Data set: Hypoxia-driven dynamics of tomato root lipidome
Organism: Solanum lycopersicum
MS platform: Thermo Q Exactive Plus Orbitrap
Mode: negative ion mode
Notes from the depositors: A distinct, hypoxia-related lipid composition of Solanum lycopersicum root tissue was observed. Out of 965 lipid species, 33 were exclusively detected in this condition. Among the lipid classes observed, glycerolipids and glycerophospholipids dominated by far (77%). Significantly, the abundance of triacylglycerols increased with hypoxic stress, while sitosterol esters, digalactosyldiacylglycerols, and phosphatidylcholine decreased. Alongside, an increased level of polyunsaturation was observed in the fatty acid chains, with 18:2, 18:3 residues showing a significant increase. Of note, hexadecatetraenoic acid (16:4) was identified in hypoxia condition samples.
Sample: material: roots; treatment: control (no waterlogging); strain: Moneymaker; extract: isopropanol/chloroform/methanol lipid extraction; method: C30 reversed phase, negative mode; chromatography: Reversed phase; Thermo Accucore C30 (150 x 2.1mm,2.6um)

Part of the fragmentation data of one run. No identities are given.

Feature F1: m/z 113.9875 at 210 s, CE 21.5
68.994:999 69.998:992 97.930:811 113.988:214

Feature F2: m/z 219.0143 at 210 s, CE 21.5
218.850:6 219.130:7 219.175:999 219.210:6 219.219:8

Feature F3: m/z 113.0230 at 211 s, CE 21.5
68.994:999

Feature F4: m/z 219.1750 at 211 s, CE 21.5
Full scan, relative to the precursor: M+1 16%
218.850:5 219.065:5 219.131:6 219.175:999 219.219:7

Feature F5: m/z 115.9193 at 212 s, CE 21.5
70.290:26 99.924:110 115.919:999

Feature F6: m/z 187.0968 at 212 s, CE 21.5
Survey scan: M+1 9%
97.930:50 98.937:116 99.924:87 113.925:238 115.919:59 125.096:489 142.928:70 143.897:38 187.097:999

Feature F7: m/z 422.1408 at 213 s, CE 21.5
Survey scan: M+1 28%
99.924:799 100.932:350 115.919:607 144.922:610 163.888:175 259.815:230 276.137:173 377.144:999

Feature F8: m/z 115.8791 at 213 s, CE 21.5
70.296:131 99.924:999 115.877:69

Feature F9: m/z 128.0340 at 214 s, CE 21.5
50.917:124 70.908:536 83.112:129 99.924:168 128.034:999

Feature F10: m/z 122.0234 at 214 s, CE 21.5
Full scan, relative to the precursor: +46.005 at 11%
75.895:67 94.029:204 122.023:999

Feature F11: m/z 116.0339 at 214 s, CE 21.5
69.967:212 99.924:999 100.925:52

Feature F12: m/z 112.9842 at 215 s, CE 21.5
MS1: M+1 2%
68.994:999 112.984:97

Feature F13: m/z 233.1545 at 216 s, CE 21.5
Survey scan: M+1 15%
122.939:19 176.939:18 233.154:999

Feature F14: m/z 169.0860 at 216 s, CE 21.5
71.038:352 71.048:76 125.096:999 134.893:157 169.086:249

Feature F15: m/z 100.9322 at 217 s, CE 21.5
59.000:5 100.932:999

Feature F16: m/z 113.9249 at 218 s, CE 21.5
68.994:180 69.998:169 97.930:102 111.938:13 113.925:999

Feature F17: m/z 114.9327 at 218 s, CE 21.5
68.994:85 97.930:103 99.924:847 114.933:999

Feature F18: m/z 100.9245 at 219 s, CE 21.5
83.929:9 100.925:999

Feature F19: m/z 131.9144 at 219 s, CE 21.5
99.924:213 100.932:62 115.919:999

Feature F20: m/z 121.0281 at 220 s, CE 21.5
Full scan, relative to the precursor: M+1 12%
56.614:29 61.312:30 62.225:33 62.408:31 70.389:84 70.393:136 82.612:29 121.028:999

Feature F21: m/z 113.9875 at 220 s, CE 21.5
50.060:55 68.994:999 69.998:837 71.024:249 97.930:579 113.987:158

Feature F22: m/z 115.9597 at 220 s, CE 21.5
71.055:55 99.924:999 115.961:57

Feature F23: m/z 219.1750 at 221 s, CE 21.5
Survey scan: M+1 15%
129.018:6 219.175:999

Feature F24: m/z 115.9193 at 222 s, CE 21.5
99.924:99 115.919:999

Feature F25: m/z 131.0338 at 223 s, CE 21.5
50.046:46 87.044:283 95.963:51 98.937:54 99.924:909 113.925:999 131.034:183

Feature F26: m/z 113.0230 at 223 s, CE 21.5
68.994:999

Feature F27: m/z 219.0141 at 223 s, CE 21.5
69.881:999

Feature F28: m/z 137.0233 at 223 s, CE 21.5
93.033:934 93.044:300 129.071:175 137.023:999

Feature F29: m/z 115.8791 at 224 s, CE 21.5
99.924:999 115.877:66

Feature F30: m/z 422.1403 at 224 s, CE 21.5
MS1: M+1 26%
63.076:191 63.082:177 99.924:999 100.932:184 115.919:592 144.922:760 211.964:171 239.915:173 377.142:951
